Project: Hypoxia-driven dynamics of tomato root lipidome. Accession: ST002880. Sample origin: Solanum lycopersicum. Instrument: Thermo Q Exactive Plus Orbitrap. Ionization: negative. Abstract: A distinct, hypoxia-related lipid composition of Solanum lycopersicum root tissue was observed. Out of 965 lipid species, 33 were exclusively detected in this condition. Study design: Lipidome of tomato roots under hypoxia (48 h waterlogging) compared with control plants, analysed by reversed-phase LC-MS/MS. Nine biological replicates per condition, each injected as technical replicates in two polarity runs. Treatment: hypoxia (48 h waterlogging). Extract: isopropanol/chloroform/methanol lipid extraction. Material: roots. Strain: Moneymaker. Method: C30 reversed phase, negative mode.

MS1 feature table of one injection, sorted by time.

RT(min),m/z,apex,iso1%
25.03,216.8792,2.3e5,-
25.03,142.9279,2.0e5,-
25.03,160.8917,1.2e5,-
25.03,131.9144,1.2e5,-
25.03,213.9103,1.0e5,-
25.03,156.8939,1.0e5,-
25.03,164.8945,6.2e4,-
25.03,102.9321,6.0e4,-
25.03,134.9206,6.0e4,-
25.03,236.9301,5.9e4,-
25.05,959.7323,1.8e5,60
25.05,437.2059,1.5e5,30
25.08,134.8935,3.2e5,-
25.08,112.9449,2.1e5,-
25.08,212.8492,1.3e5,-
25.08,209.8494,1.1e5,-
25.08,136.8905,9.9e4,-
25.08,206.8503,9.2e4,-
25.08,210.8484,7.6e4,-
25.13,117.0180,2.2e5,-
25.13,721.4640,1.1e5,87
25.16,752.6780,1.4e5,53
25.16,112.9977,7.2e4,-
25.23,113.0233,1.9e5,-
25.23,842.6651,1.0e5,56
25.23,844.7402,5.8e4,65
25.26,859.6675,3.3e5,58
25.28,239.0596,2.8e5,-
25.28,313.0789,1.7e5,-
25.28,165.0400,1.6e5,-
25.28,223.0282,9.5e4,-
25.31,145.0495,4.1e5,-
25.31,545.4940,6.5e4,-
25.31,158.8917,5.5e4,-
25.34,100.9246,1.8e5,-
25.34,740.6782,1.7e5,47
25.34,197.9626,1.6e5,-
25.34,165.8364,9.2e4,-
25.34,163.8394,9.0e4,-
25.34,280.8983,8.3e4,-
25.34,288.8651,7.7e4,-
25.34,284.8672,7.7e4,-
25.34,294.9505,6.3e4,-
25.34,190.8587,5.7e4,-
25.34,173.8682,5.4e4,-
25.36,138.0185,3.0e5,-
25.36,973.7484,2.2e5,62
25.36,145.9302,1.7e5,-
25.36,183.8972,9.6e4,-
25.36,309.2075,7.1e4,-
25.39,145.0495,4.2e5,-
25.39,127.0388,1.1e5,-
25.39,118.9353,6.6e4,-
25.42,170.8324,8.8e4,-
25.42,158.8922,6.9e4,-
25.42,336.8560,6.2e4,-
25.44,117.9273,5.1e5,-
25.44,148.9380,9.7e4,-
25.44,134.9206,6.0e4,-
25.44,172.8293,5.4e4,-
25.44,193.9307,5.3e4,-
25.47,407.1690,1.3e5,30
25.47,299.9193,1.0e5,-
25.47,643.1790,8.2e4,-
25.47,168.8353,6.2e4,-
25.47,251.8854,5.6e4,-
25.47,193.8788,5.3e4,-
25.50,112.9801,2.1e5,-
25.50,112.9809,2.0e5,-
25.50,258.9009,1.2e5,-
25.50,241.8565,5.8e4,-
25.50,200.8583,5.7e4,-
25.50,644.1808,5.6e4,-
25.50,319.8730,5.6e4,-
25.50,191.1071,5.2e4,-
25.53,118.9229,3.3e5,-
25.53,551.1989,2.4e5,29
25.53,710.6675,1.2e5,-
25.53,271.0162,8.8e4,-
25.53,196.8784,8.0e4,-
25.55,112.9449,2.3e5,-
25.55,437.2059,1.6e5,30
25.55,844.7407,7.1e4,-
25.58,112.9799,2.1e5,-
25.58,597.1890,1.6e5,45
25.58,228.9939,8.4e4,-
25.61,885.6832,4.0e5,56
25.61,145.0495,3.9e5,-
25.61,873.6829,1.3e5,47
25.61,899.6980,6.6e4,48
25.66,987.7643,6.8e4,-
25.66,285.0654,5.5e4,-
25.69,134.8935,5.4e5,-
25.69,239.0595,3.8e5,-
25.69,313.0788,3.0e5,-
25.69,165.0400,2.6e5,-
25.69,223.0281,1.6e5,-
25.69,136.8905,1.5e5,-
25.69,754.6940,7.1e4,-
25.69,722.4716,6.6e4,77
